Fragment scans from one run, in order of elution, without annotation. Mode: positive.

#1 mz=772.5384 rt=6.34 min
              M/Z RelativeIntensity
         184.0734                58
         185.0770                13
         186.0771                 5
         385.2724               100
         388.2614                43
         508.2826                 8
         579.5329                 3
         580.5351                 5
         581.5378                26
         582.5437                14
         583.5455                42
         631.5073                33
         744.5434                 4
         745.5585                 3
         754.5198                 4
         755.5560                 4
         758.5692                 8
         759.5601                 3
         760.5843                 3
         761.5833                 5

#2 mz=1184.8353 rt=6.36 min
              M/Z RelativeIntensity
         125.0022                 2
         184.0726                17
         478.3322                 4
         496.3269                 2
         496.3460                 2
         526.3254                 2
         599.4907                 2
         621.4766                 2
         621.4999                 2
         645.4662                 2
         721.4795                 2
         745.4891                 6
         746.4864                 3
         758.5645                17
         759.5804                10
         769.4664                 3
         770.5619                 2
         780.5564                12
         781.5629                 6
         782.5694               100
         783.5712                31
         784.5805                 3
         792.5613                 2
         792.5884                 4
         793.5898                 5
         793.6148                 3
         794.5907                11
         795.5862                 2
         804.5532                79
         805.5538                42
         806.5666                30
         807.5663                 5
         828.5540                18
         829.5234                 3
         829.5638                 6
        1184.8463                37

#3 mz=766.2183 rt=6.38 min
              M/Z RelativeIntensity
          86.0985                 2
         125.0005                 4
         184.0731               100
         478.3276                 4
         496.3335                 6
         502.3357                 4
         579.5221                 3
         580.5336                10
         580.5549                 2
         581.5423                16
         623.5223                 4
         624.5080                14
         624.5512                 2
         625.5112                49
         732.5511                10
         756.5440                 5
         756.5704                 3
         758.5631                46
         764.1057                 3

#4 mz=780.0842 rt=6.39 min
              M/Z RelativeIntensity
         125.0005                 1
         146.9819                 1
         184.0737                68
         185.0758                 9
         186.0768                 1
         575.5020                 2
         579.5314                 1
         597.4857                 9
         721.4771                12
         758.5696                66
         759.5726               100
         760.5734                47
         761.5752                 2

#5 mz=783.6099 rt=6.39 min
              M/Z RelativeIntensity
          86.0980                 4
         125.0005                 8
         166.0634                 1
         184.0734               100
         184.9621                 1
         185.0760                42
         496.3409                 3
         497.3426                 3
         527.3317                 2
         600.5051                 2
         781.0586                15

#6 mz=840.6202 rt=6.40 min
              M/Z RelativeIntensity
         184.0732                13
         655.5645                 4
         782.5688               100
         840.6154                16

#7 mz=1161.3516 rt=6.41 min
              M/Z RelativeIntensity
         184.0731                12
         597.4917                 1
         721.4844                 1
         722.4700                 1
         758.5670                75
         759.5699                14
         760.5724                 3
         780.5506                11
         780.5889                 1
         781.5523                12
         782.5671               100
         783.5715                10
         784.5837                 2
         804.5493                 8
         805.5519                 7
         806.5687                15
         807.5513                 1
         807.5775                 2
        1161.3416                11

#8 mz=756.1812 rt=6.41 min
              M/Z RelativeIntensity
          86.1003                 2
         124.9978                 3
         184.0742               100
         185.0775                 6
         573.4986                 2

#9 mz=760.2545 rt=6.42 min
              M/Z RelativeIntensity
          86.0978                 3
         125.0005                 6
         184.0732               100
         185.0764                38
         186.0778                13
         497.3434                 1
         757.1364                 1
         758.1317                 3

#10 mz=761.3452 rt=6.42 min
              M/Z RelativeIntensity
         124.9997                 3
         184.0736               100
         185.0765                41
         186.0778                29
         187.0805                 4
         759.1326                 4

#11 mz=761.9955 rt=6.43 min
              M/Z RelativeIntensity
         124.9995                 4
         184.0735               100
         185.0762                41
         186.0777                31
         187.0812                 5
         759.1384                 3

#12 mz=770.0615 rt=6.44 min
              M/Z RelativeIntensity
         146.9824                 3
         184.0730                44
         185.0756                 3
         502.3315                 2
         503.3207                 1
         575.4973                 2
         576.5072                 2
         579.5341                 5
         580.5353                31
         581.5402                 7
         597.4834                14
         598.4858                 8
         721.4783                17
         722.4746                11
         740.5169                 2
         752.5563                 2
         758.5654               100
         759.5688                80
         760.5493                 1
         760.5729                 4
         761.5775                 2
         762.5835                 2
         770.0585                11

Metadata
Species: Homo sapiens
Clinical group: healthy control
Material: fasted plasma
Method: positive mode QTOF
Project: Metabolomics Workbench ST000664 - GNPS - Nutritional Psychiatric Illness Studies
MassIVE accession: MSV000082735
